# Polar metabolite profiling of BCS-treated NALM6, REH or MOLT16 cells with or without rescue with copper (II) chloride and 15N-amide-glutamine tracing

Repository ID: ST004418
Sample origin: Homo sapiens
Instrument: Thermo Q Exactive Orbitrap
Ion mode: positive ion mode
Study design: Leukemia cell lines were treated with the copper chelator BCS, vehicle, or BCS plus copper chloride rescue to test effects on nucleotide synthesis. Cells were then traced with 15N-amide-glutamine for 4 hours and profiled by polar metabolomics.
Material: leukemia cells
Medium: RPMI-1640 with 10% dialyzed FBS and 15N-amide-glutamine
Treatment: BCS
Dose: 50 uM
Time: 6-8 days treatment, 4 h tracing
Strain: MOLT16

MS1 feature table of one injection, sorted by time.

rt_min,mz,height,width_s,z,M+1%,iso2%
7.46,786.159,1.9e5,15,-,-,-
7.46,246.061,1.6e5,10,-,-,-
7.46,185.045,1.4e5,22,-,-,-
7.46,113.035,1.1e5,15,-,-,-
7.46,309.136,1.1e5,15,-,-,-
7.46,366.052,9.4e4,19,-,-,-
7.49,204.124,3.3e5,74,-,-,-
7.49,173.082,3.0e5,15,-,-,-
7.49,135.067,2.9e5,66,-,-,-
7.49,101.035,2.8e5,28,-,-,-
7.49,149.045,1.8e5,18,-,-,-
7.49,169.061,1.2e5,37,-,-,-
7.49,166.117,1.2e5,10,-,-,-
7.49,139.106,1.2e5,10,-,-,-
7.49,107.061,1.1e5,21,-,-,-
7.49,162.090,1.1e5,13,-,-,-
7.49,208.156,1.0e5,9,-,-,-
7.51,147.044,7.0e5,13,-,-,-
7.51,209.045,3.7e5,29,-,-,-
7.51,141.018,2.2e5,21,-,-,-
7.51,421.037,2.0e5,10,-,-,-
7.51,555.111,1.9e5,13,-,-,-
7.51,173.045,1.8e5,21,-,-,-
7.51,453.173,1.7e5,10,-,-,-
7.51,703.008,1.6e5,21,-,-,-
7.51,129.092,1.3e5,13,-,-,-
7.51,347.143,1.2e5,18,-,-,-
7.51,271.061,1.1e5,12,-,-,-
7.51,103.039,8.6e4,51,-,-,-
7.54,156.074,6.7e5,15,-,-,-
7.54,119.049,6.6e5,13,-,-,-
7.54,227.055,6.0e5,22,-,-,-
7.54,124.100,5.7e5,15,-,-,-
7.54,144.096,3.0e5,10,-,-,-
7.54,301.031,3.0e5,22,-,-,-
7.54,304.065,1.8e5,19,-,-,-
7.54,499.067,1.6e5,19,-,-,-
7.54,366.138,1.4e5,21,-,-,-
7.54,189.114,1.3e5,19,-,-,-
7.54,386.168,1.2e5,19,-,-,-
7.54,147.092,1.2e5,60,-,-,-
7.54,547.129,1.1e5,12,-,-,-
7.54,194.113,1.1e5,15,-,-,-
7.54,72.044,1.1e5,52,-,-,-
7.54,304.102,9.6e4,18,-,-,-
7.54,158.045,8.7e4,7,-,-,-
7.56,220.094,7.7e5,15,-,-,-
7.56,321.128,6.4e5,19,-,-,-
7.56,171.077,5.9e5,16,-,-,-
7.56,217.082,5.4e5,15,-,-,-
7.56,187.072,5.4e5,15,-,-,-
7.56,197.045,4.9e5,25,-,-,-
7.56,206.103,3.5e5,16,-,-,-
7.56,123.067,2.5e5,43,-,-,-
7.56,118.065,2.4e5,13,-,-,-
7.56,262.091,2.1e5,38,-,-,-
7.56,377.087,2.1e5,9,-,-,-
7.56,389.118,2.0e5,18,-,-,-
7.56,399.145,2.0e5,10,-,-,-
7.56,229.154,2.0e5,13,-,-,-
7.56,155.034,1.6e5,25,-,-,-
7.56,380.154,1.5e5,23,-,-,-
7.56,309.226,1.4e5,160,-,-,-
7.56,251.185,1.3e5,74,-,-,-
7.56,102.128,1.2e5,35,-,-,-
7.56,128.143,1.2e5,26,-,-,-
7.56,221.113,1.2e5,29,-,-,-
7.56,91.054,1.2e5,16,-,-,-
7.56,189.196,1.2e5,47,-,-,-
7.56,178.035,1.1e5,13,-,-,-
7.56,191.112,1.1e5,22,-,-,-
7.56,169.072,1.0e5,22,-,-,-
7.56,251.095,9.8e4,31,-,-,-
7.56,87.044,8.8e4,13,-,-,-
7.56,229.199,8.4e4,44,-,-,-
7.56,287.086,8.3e4,6,-,-,-
7.56,142.123,7.9e4,25,-,-,-
7.58,261.060,4.6e5,35,-,-,-
7.58,174.077,2.1e5,47,-,-,-
7.58,153.066,1.8e5,29,-,-,-
7.58,113.023,1.6e5,19,-,-,-
7.58,245.060,1.5e5,16,-,-,-
7.58,274.092,1.3e5,29,-,-,-
7.58,663.452,1.3e5,28,-,-,-
7.58,390.120,1.1e5,18,-,-,-
7.58,233.114,7.9e4,12,-,-,-
7.58,141.103,6.9e4,12,-,-,-
7.61,399.069,1.6e5,10,-,-,-
7.61,290.240,1.4e5,281,-,-,-
7.61,302.086,1.3e5,41,-,-,-
7.61,245.194,7.1e4,10,-,-,-
7.61,276.194,7.1e4,16,-,-,-
7.63,201.051,7.5e5,15,-,-,-
7.63,111.067,6.0e5,6,-,-,-
7.63,99.068,4.3e5,6,-,-,-
7.66,301.052,1.8e5,32,-,-,-
7.66,327.007,1.2e5,56,-,-,-
7.68,308.036,9.7e4,16,-,-,-
7.71,164.056,6.6e5,38,-,-,-
7.71,275.074,1.2e5,27,-,-,-
7.71,191.038,1.2e5,40,-,-,-
7.71,214.071,1.0e5,21,-,-,-
7.71,252.008,9.5e4,19,-,-,-
7.71,207.061,8.3e4,31,-,-,-
7.73,250.092,8.1e5,78,-,-,-
7.73,160.133,2.7e5,21,-,-,-
7.73,224.059,2.5e5,19,-,-,-
7.73,286.054,2.3e5,18,-,-,-
7.73,90.091,1.1e5,12,-,-,-
7.73,102.074,8.2e4,13,-,-,-
7.73,316.063,7.5e4,13,-,-,-
7.76,171.040,1.1e5,12,-,-,-
7.76,243.049,1.1e5,16,-,-,-
7.76,222.135,1.1e5,25,-,-,-
7.78,122.081,6.6e5,15,-,-,-
7.78,788.610,1.3e5,25,-,-,-
7.78,158.045,8.0e4,15,-,-,-
7.78,317.096,7.3e4,10,-,-,-
7.81,146.118,6.5e5,15,-,-,-
7.81,156.029,5.8e5,34,-,-,-
7.81,318.078,5.0e5,21,-,-,-
7.81,162.040,3.8e5,50,-,-,-
7.81,289.054,3.3e5,25,-,-,-
7.81,296.096,2.7e5,28,-,-,-
7.81,260.076,2.5e5,47,-,-,-
7.81,257.026,2.1e5,13,-,-,-
7.81,123.041,1.9e5,59,-,-,-
7.81,164.067,1.7e5,57,-,-,-
7.81,126.055,1.4e5,43,-,-,-
7.81,236.998,9.4e4,13,-,-,-
7.81,426.123,8.7e4,22,-,-,-
7.81,158.165,7.5e4,12,-,-,-
7.83,89.035,2.2e5,25,-,-,-
7.83,288.070,1.5e5,24,-,-,-
7.83,150.128,1.4e5,69,-,-,-
7.83,138.091,9.8e4,9,-,-,-
7.85,274.102,5.1e5,18,-,-,-
7.85,144.066,2.9e5,47,-,-,-
7.85,329.046,2.4e5,19,-,-,-
7.85,124.099,2.3e5,22,-,-,-
7.85,290.086,1.9e5,27,-,-,-
7.85,144.029,1.5e5,50,-,-,-
7.85,327.102,1.4e5,30,-,-,-
7.85,379.085,1.2e5,16,-,-,-
7.85,232.031,1.0e5,19,-,-,-
7.85,139.119,9.2e4,9,-,-,-
7.85,333.061,8.6e4,15,-,-,-
7.85,216.087,7.6e4,18,-,-,-
7.88,156.077,7.4e5,15,-,-,-
7.88,99.068,6.0e5,13,-,-,-
7.88,72.068,5.9e5,7,-,-,-
7.88,172.072,5.9e5,57,-,-,-
7.88,141.085,3.3e5,106,-,-,-
7.88,82.053,2.9e5,22,-,-,-
7.88,127.098,2.8e5,79,-,-,-
7.88,252.107,2.4e5,52,-,-,-
7.88,217.119,2.4e5,59,-,-,-
7.88,179.064,2.2e5,259,-,-,-
7.88,166.117,1.7e5,54,-,-,-
7.88,150.086,1.5e5,16,-,-,-
7.88,154.081,1.4e5,9,-,-,-
7.88,136.051,1.2e5,87,-,-,-
7.88,191.093,1.2e5,37,-,-,-
7.88,395.994,9.9e4,16,-,-,-
7.88,205.086,8.2e4,12,-,-,-
7.88,197.123,8.1e4,16,-,-,-
7.88,184.007,7.0e4,13,-,-,-
7.90,97.064,6.9e5,12,-,-,-
7.90,229.081,3.6e5,16,-,-,-
7.90,124.051,3.5e5,35,-,-,-
7.90,183.088,3.2e5,16,-,-,-
7.90,121.064,2.9e5,25,-,-,-
7.90,246.060,1.3e5,43,-,-,-
7.90,176.106,1.2e5,16,-,-,-
7.90,175.090,1.1e5,21,-,-,-
7.90,151.062,9.3e4,24,-,-,-
7.90,204.044,8.4e4,12,-,-,-
7.90,212.056,8.0e4,19,-,-,-
7.90,202.180,7.9e4,9,-,-,-
7.93,147.029,7.5e5,46,-,-,-
7.93,124.100,1.5e5,10,-,-,-
7.93,296.071,1.5e5,22,-,-,-
7.93,264.071,1.0e5,28,-,-,-
7.95,236.014,6.3e5,28,-,-,-
7.95,154.990,4.9e5,6,-,-,-
7.95,246.000,4.3e5,32,-,-,-
7.95,231.030,3.8e5,35,-,-,-
7.95,359.107,3.1e5,18,-,-,-
7.95,377.165,1.1e5,25,-,-,-
7.95,251.987,9.7e4,10,-,-,-
7.95,200.056,9.2e4,38,-,-,-
7.98,254.095,2.7e5,49,-,-,-
7.98,173.092,2.4e5,19,-,-,-
7.98,107.061,1.9e5,30,-,-,-
7.98,218.140,1.0e5,25,-,-,-
7.98,188.056,9.9e4,24,-,-,-
7.98,172.108,9.9e4,15,-,-,-
7.98,237.108,8.7e4,16,-,-,-
8.00,86.084,3.8e5,15,-,-,-
8.00,164.093,2.5e5,87,-,-,-
